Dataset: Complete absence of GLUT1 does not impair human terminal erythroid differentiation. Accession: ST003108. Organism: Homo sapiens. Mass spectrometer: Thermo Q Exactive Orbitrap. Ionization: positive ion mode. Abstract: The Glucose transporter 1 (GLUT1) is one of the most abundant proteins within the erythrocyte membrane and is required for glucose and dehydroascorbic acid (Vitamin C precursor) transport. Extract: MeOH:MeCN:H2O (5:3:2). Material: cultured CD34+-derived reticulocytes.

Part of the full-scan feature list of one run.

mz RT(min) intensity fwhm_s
804.262 3.31 8.6e4 4
781.187 3.31 8.3e4 4
355.069 3.31 2.5e4 4
564.365 3.31 1.7e4 7
797.160 3.31 1.7e4 4
798.161 3.31 1.4e4 3
452.394 3.31 8.0e3 28
248.059 3.31 7.0e3 4
137.025 3.31 6.1e3 14
532.469 3.31 2.1e4 5
322.077 3.31 9.1e3 8
429.088 3.31 6.8e3 4
586.347 3.31 6.8e3 4
782.060 3.31 5.8e3 6
872.537 3.31 5.5e3 4
788.669 3.32 5.9e3 5
298.310 3.33 1.1e4 3
840.521 3.33 6.2e3 8
173.082 3.34 6.5e3 4
565.370 3.35 4.8e4 4
588.446 3.35 1.6e4 4
380.337 3.35 5.2e3 8
543.388 3.36 1.5e4 4
128.107 3.36 6.8e3 51
689.558 3.36 5.9e3 15
817.552 3.37 8.8e3 21
336.326 3.37 2.1e4 3
496.339 3.37 2.0e4 14
518.321 3.37 8.8e3 15
82.042 3.37 8.2e3 6
100.087 3.37 7.0e3 6
312.326 3.37 6.4e3 2
196.156 3.37 6.3e3 4
117.139 3.37 6.0e3 10
139.087 3.37 5.5e3 9
156.077 3.38 6.5e3 6
185.061 3.38 6.3e3 19
717.636 3.38 5.8e3 5
731.541 3.38 4.6e3 5
73.029 3.38 4.5e3 12
270.279 3.39 9.4e3 2
101.035 3.39 8.7e3 5
79.042 3.39 7.0e3 4
794.566 3.40 3.8e4 35
563.227 3.40 1.3e4 8
257.136 3.40 8.3e3 50
897.477 3.40 8.2e3 6
677.549 3.40 7.2e3 17
398.340 3.40 6.8e3 16
284.294 3.41 2.2e4 5
731.414 3.41 1.0e4 7
357.301 3.41 8.8e3 28
675.352 3.41 7.9e3 7
785.352 3.41 7.1e3 5
540.498 3.41 4.6e3 4
953.538 3.42 6.9e3 6
115.574 3.42 6.8e3 17
93.045 3.42 6.6e3 11
133.063 3.42 6.4e3 5
86.037 3.42 6.3e3 6
282.279 3.42 5.9e3 5
191.128 3.42 5.5e3 7
712.490 3.43 1.2e4 12
619.289 3.43 8.9e3 7
841.414 3.43 5.6e3 5
276.119 3.44 1.2e4 23
729.289 3.44 1.1e4 8
88.096 3.44 6.6e3 11
512.415 3.44 6.5e3 9
749.529 3.44 5.5e3 9
955.588 3.44 1.3e4 2
786.503 3.44 1.2e4 27
564.230 3.44 6.7e3 5
764.521 3.45 4.0e4 24
578.381 3.45 2.2e4 5
241.141 3.45 1.5e4 41
742.568 3.45 1.4e4 3
646.612 3.45 7.8e3 22
831.570 3.45 6.7e3 12
784.487 3.45 6.6e3 5
702.212 3.45 6.3e3 4
747.571 3.45 5.8e3 4
736.575 3.45 5.0e3 6
728.556 3.46 7.7e3 27
734.472 3.46 4.6e3 4
298.310 3.47 5.9e4 3
421.378 3.47 8.4e3 2
809.647 3.47 5.6e3 4
579.384 3.48 5.8e3 4
270.279 3.49 3.0e4 5
419.351 3.49 1.1e4 2
600.362 3.49 7.1e3 4
473.345 3.49 6.1e3 10
782.059 3.49 5.6e3 5
242.847 3.49 5.1e3 6
765.524 3.50 1.7e4 24
132.102 3.50 7.5e3 17
787.506 3.50 7.4e3 19
123.075 3.50 5.7e3 3
191.128 3.50 5.6e3 2
193.108 3.50 5.4e3 3
654.514 3.50 9.3e3 2
90.056 3.50 8.1e3 4
188.093 3.50 6.1e3 3
79.042 3.50 6.1e3 3
171.185 3.50 5.9e3 9
312.326 3.51 5.1e4 3
484.399 3.51 1.9e4 3
461.323 3.51 1.5e4 3
224.988 3.51 4.9e3 4
281.165 3.52 5.8e3 12
779.537 3.52 4.9e3 3
558.485 3.53 3.4e4 5
233.115 3.53 2.4e4 51
536.503 3.53 2.2e4 6
383.330 3.53 1.1e4 3
518.492 3.53 9.6e3 5
559.131 3.53 7.0e3 14
791.574 3.53 6.7e3 9
215.089 3.54 1.3e4 59
668.594 3.54 8.0e3 24
801.556 3.54 7.2e3 24
752.518 3.54 5.5e3 9
522.355 3.56 1.4e4 12
413.323 3.56 7.6e3 23
753.590 3.56 7.1e3 7
112.051 3.56 2.5e4 7
527.391 3.56 2.4e4 3
401.341 3.56 2.1e4 5
816.549 3.56 1.4e4 33
105.045 3.56 8.4e3 9
74.048 3.56 6.9e3 6
274.274 3.56 6.7e3 21
736.574 3.56 5.9e3 8
717.635 3.56 5.0e3 3
123.079 3.57 1.3e5 6
87.092 3.57 1.3e5 5
97.077 3.57 1.0e5 5
82.053 3.57 1.0e5 6
98.072 3.57 9.9e4 5
110.072 3.57 8.5e4 12
95.061 3.57 7.3e4 6
128.118 3.57 6.7e4 12
138.066 3.57 5.1e4 11
70.066 3.57 4.9e4 12
96.056 3.57 4.7e4 6
151.098 3.57 4.1e4 11
68.050 3.57 3.9e4 7
71.061 3.57 3.6e4 12
96.069 3.57 3.6e4 7
84.064 3.57 2.7e4 12
84.056 3.57 2.2e4 4
123.055 3.57 1.8e4 11
79.030 3.57 1.7e4 11
87.056 3.57 1.7e4 11
106.040 3.57 1.5e4 9
84.045 3.57 1.4e4 12
97.064 3.57 1.4e4 10
94.053 3.57 1.4e4 11
101.035 3.57 1.0e4 5
93.045 3.57 8.1e3 5
142.134 3.57 8.0e3 14
130.050 3.57 6.9e3 10
191.129 3.57 6.6e3 8
820.520 3.57 5.9e3 9
773.623 3.57 5.8e3 15
582.207 3.57 5.6e3 5
225.135 3.57 4.9e3 4
140.082 3.58 3.0e5 13
72.069 3.58 2.5e5 7
111.092 3.58 1.7e5 13
126.103 3.58 1.6e5 11
112.087 3.58 1.3e5 12
153.113 3.58 7.2e4 11
109.076 3.58 5.0e4 13
138.102 3.58 4.9e4 11
107.061 3.58 3.9e4 6
387.325 3.58 3.6e4 3
483.365 3.58 3.6e4 3
121.064 3.58 3.2e4 11
101.108 3.58 1.8e4 11
164.101 3.58 1.6e4 12
478.409 3.58 8.5e3 2
196.156 3.58 8.0e3 11
864.523 3.58 7.1e3 15
174.090 3.58 7.1e3 5
544.337 3.58 6.5e3 6
149.023 3.59 2.0e5 3
429.240 3.59 7.3e4 3
803.542 3.59 6.9e4 2
279.159 3.59 3.4e4 3
125.107 3.59 2.8e4 11
459.382 3.59 1.6e4 4
531.389 3.59 1.3e4 3
178.109 3.59 1.1e4 10
167.034 3.59 1.1e4 2
181.145 3.59 1.1e4 18
208.155 3.59 9.6e3 8
733.557 3.59 8.9e3 9
193.145 3.59 7.4e3 6
140.903 3.59 7.0e3 15
137.025 3.59 5.3e3 8
439.339 3.60 3.5e4 3
340.357 3.60 2.5e4 4
138.906 3.60 1.2e4 16
171.099 3.60 6.9e3 20
774.565 3.62 7.7e3 9
755.575 3.62 7.7e3 5
393.297 3.63 1.9e5 4
416.373 3.63 4.7e4 4
371.315 3.63 4.7e4 4
199.094 3.63 1.4e4 34
366.373 3.63 1.3e4 4
409.271 3.63 9.5e3 2
159.066 3.63 8.9e3 9
188.093 3.63 8.7e3 9
191.093 3.63 8.5e3 5
166.134 3.63 7.1e3 15
753.590 3.63 6.4e3 5
518.375 3.63 4.0e4 3
495.299 3.63 3.6e4 3
473.317 3.63 3.2e4 3
312.326 3.63 2.8e4 3
267.185 3.63 1.0e4 83
788.669 3.63 8.2e3 16
782.060 3.63 5.7e3 6
270.279 3.64 6.4e4 3
738.505 3.64 2.7e4 13
793.553 3.64 1.8e4 20
814.534 3.64 1.7e4 12
185.115 3.64 1.4e4 42
214.113 3.64 1.3e4 35
760.490 3.64 1.2e4 11
840.521 3.64 9.8e3 19
398.340 3.64 9.2e3 6
255.058 3.64 9.1e3 24
771.569 3.64 9.0e3 39
836.668 3.64 7.1e3 17
819.602 3.64 6.2e3 4
838.506 3.65 1.5e4 18
113.091 3.66 7.9e3 16
424.363 3.66 4.7e3 4
471.344 3.67 1.6e4 4
449.362 3.68 1.5e4 3
878.281 3.68 8.1e3 4
282.279 3.68 6.7e3 5
581.464 3.69 6.8e4 3
559.482 3.69 4.2e4 3
383.330 3.69 3.5e4 3
426.372 3.69 3.4e4 4
850.249 3.69 2.6e4 5
604.540 3.69 2.1e4 3
145.101 3.69 1.5e4 4
133.101 3.69 1.3e4 4
129.066 3.69 1.0e4 11
791.573 3.69 9.2e3 5
355.069 3.69 8.9e3 6
856.205 3.69 6.3e3 3
213.109 3.69 1.3e5 62
155.129 3.69 3.9e4 13
86.080 3.69 2.4e4 11
173.078 3.69 2.3e4 90
117.066 3.69 1.7e4 12
401.341 3.69 1.2e4 2
150.066 3.69 1.0e4 10
103.087 3.69 9.4e3 10
841.574 3.70 1.4e4 5
717.635 3.70 8.4e3 4
101.071 3.71 1.8e5 71
118.123 3.71 1.0e5 4
105.954 3.71 4.2e4 4
88.076 3.71 3.8e4 12
204.098 3.71 3.0e4 4
141.066 3.71 2.3e4 35
90.092 3.71 2.0e4 80
225.134 3.71 2.0e4 3
146.154 3.71 1.4e4 4
176.092 3.71 1.3e4 97
315.167 3.71 1.2e4 18
157.083 3.71 1.1e4 56
684.202 3.71 8.4e3 3
165.113 3.72 2.9e5 3
80.949 3.72 2.6e5 19
216.922 3.72 2.5e5 3
69.046 3.72 2.2e5 71
467.101 3.72 1.7e5 3
171.185 3.72 1.3e5 2
184.058 3.72 1.2e5 32
103.956 3.72 1.1e5 4
82.946 3.72 1.0e5 20
184.889 3.72 9.8e4 3
330.203 3.72 9.6e4 4
130.159 3.72 9.6e4 4
131.962 3.72 7.9e4 3
289.177 3.72 7.8e4 3
218.919 3.72 7.5e4 3
162.907 3.72 6.7e4 4
166.097 3.72 6.1e4 8
362.926 3.72 5.3e4 2
150.128 3.72 4.9e4 57
248.163 3.72 4.7e4 3
88.113 3.72 4.6e4 4
194.117 3.72 4.5e4 4
115.123 3.72 4.4e4 4
178.122 3.72 4.4e4 3
430.913 3.72 4.3e4 2
125.071 3.72 4.3e4 65
116.107 3.72 4.2e4 3
252.876 3.72 3.9e4 2
107.967 3.72 3.7e4 3
190.902 3.72 3.6e4 4
122.097 3.72 3.5e4 70
962.670 3.72 3.3e4 2
133.960 3.72 3.3e4 4
116.144 3.72 3.0e4 4
258.146 3.72 3.0e4 44
352.897 3.72 2.8e4 2
135.003 3.72 2.8e4 7
206.894 3.72 2.7e4 3
96.922 3.72 2.6e4 12
294.938 3.72 2.6e4 2
139.123 3.72 2.5e4 3
180.102 3.72 2.5e4 50
167.154 3.72 2.3e4 2
148.935 3.72 2.3e4 3
143.154 3.72 2.1e4 2
141.102 3.72 2.0e4 44
194.154 3.72 2.0e4 3
136.112 3.72 1.9e4 4
141.138 3.72 1.9e4 3
242.847 3.72 1.9e4 2
420.884 3.72 1.9e4 2
320.863 3.72 1.8e4 2
148.097 3.72 1.8e4 3
182.190 3.72 1.6e4 61
208.891 3.72 1.5e4 3
155.154 3.72 1.5e4 48
204.123 3.72 1.4e4 4
318.167 3.72 1.4e4 23
125.084 3.72 1.3e4 58
129.102 3.72 1.3e4 4
270.977 3.72 1.3e4 2
272.150 3.72 1.2e4 2
132.003 3.72 1.1e4 3
342.263 3.72 9.9e3 2
813.518 3.72 9.5e3 33
108.081 3.72 9.1e3 58
257.168 3.72 8.9e3 18
193.131 3.72 8.9e3 23
185.889 3.72 8.7e3 2
173.201 3.73 3.0e5 2
955.568 3.73 2.0e5 3
128.143 3.73 1.8e5 2
780.550 3.73 1.8e5 49
312.192 3.73 1.7e5 2
189.113 3.73 1.5e5 2
353.219 3.73 1.5e5 2
934.639 3.73 1.4e5 3
206.140 3.73 9.9e4 3
462.146 3.73 9.2e4 3
242.925 3.73 6.6e4 2
148.087 3.73 6.3e4 4
271.166 3.73 6.3e4 2
288.193 3.73 5.9e4 2
207.124 3.73 5.1e4 4
201.232 3.73 3.3e4 2
483.075 3.73 3.0e4 2
232.896 3.73 2.8e4 2
848.536 3.73 2.8e4 3
295.166 3.73 2.8e4 2
850.552 3.73 2.5e4 4
86.097 3.73 2.5e4 4
177.113 3.73 2.5e4 4
106.951 3.73 2.4e4 2
796.518 3.73 2.4e4 3
226.216 3.73 2.1e4 1
174.938 3.73 2.0e4 2
702.212 3.73 1.9e4 3
132.102 3.73 1.6e4 3
874.552 3.73 1.6e4 3
172.094 3.73 1.5e4 2
446.120 3.73 1.4e4 3
415.174 3.73 1.4e4 2
794.505 3.73 1.2e4 4
802.567 3.73 1.2e4 22
730.538 3.73 1.1e4 7
127.123 3.73 1.0e4 36
140.068 3.74 2.1e5 2
117.139 3.74 2.1e5 2
806.566 3.74 1.1e5 21
725.556 3.74 6.5e4 4
488.310 3.74 3.2e4 8
156.042 3.74 5.2e4 2
784.584 3.75 2.8e5 4
756.551 3.75 5.4e4 5
202.996 3.75 2.2e5 4
169.046 3.75 1.8e5 3
103.051 3.75 1.7e5 3
115.574 3.75 1.7e5 6
182.022 3.75 1.6e5 4
